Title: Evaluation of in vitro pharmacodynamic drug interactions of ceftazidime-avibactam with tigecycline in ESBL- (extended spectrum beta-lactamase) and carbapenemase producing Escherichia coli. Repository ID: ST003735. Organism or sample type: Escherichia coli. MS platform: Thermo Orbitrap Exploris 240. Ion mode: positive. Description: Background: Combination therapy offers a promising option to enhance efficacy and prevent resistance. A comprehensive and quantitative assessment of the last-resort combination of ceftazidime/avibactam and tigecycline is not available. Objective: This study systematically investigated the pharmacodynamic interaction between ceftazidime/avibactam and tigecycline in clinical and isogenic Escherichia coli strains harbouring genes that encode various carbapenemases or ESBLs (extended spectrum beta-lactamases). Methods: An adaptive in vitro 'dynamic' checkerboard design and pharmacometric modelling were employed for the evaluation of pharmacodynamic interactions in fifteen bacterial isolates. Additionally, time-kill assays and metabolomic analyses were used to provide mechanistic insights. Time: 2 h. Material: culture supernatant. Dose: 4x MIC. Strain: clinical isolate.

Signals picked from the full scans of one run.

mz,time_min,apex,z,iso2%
341.2180,12.11,1.7e6,1,-
120.0807,12.11,1.7e6,-,-
226.0821,12.12,6.0e6,1,-
120.0654,12.12,3.7e6,-,-
182.0923,12.12,1.1e6,-,-
187.0712,12.12,8.9e5,-,-
184.0732,12.12,7.9e5,-,-
180.0766,12.12,6.1e5,-,-
104.0705,12.14,2.8e6,-,-
446.2606,12.14,1.2e6,1,-
472.2763,12.15,7.2e6,1,4
303.2025,12.15,5.0e6,1,-
136.5894,12.15,9.5e5,-,-
586.3186,12.18,6.4e5,1,-
74.0599,12.20,1.3e6,-,-
558.2512,12.20,1.0e6,1,-
424.1825,12.20,7.4e5,1,-
528.2883,12.20,6.3e5,1,-
314.1821,12.20,6.1e5,-,-
118.0861,12.22,5.9e6,-,-
317.2181,12.22,4.2e6,1,-
497.2589,12.22,9.2e5,1,-
328.1853,12.22,8.6e5,2,-
449.1876,12.22,8.3e5,1,-
436.2081,12.23,2.6e6,2,-
373.1715,12.23,1.2e6,1,-
400.2301,12.28,3.8e6,1,-
274.1773,12.28,2.7e6,1,18
276.1937,12.28,1.7e6,-,-
274.2507,12.28,7.7e5,-,-
274.2027,12.28,7.6e5,1,-
275.1844,12.29,6.7e6,1,-
217.0818,12.29,2.2e6,-,-
72.0794,12.29,1.0e6,-,-
257.0745,12.29,7.8e5,-,-
274.1256,12.29,7.6e5,-,-
234.1084,12.29,6.7e5,-,-
547.3668,12.31,4.3e6,1,4
72.0807,12.31,3.9e6,-,-
68.5473,12.31,8.6e5,-,-
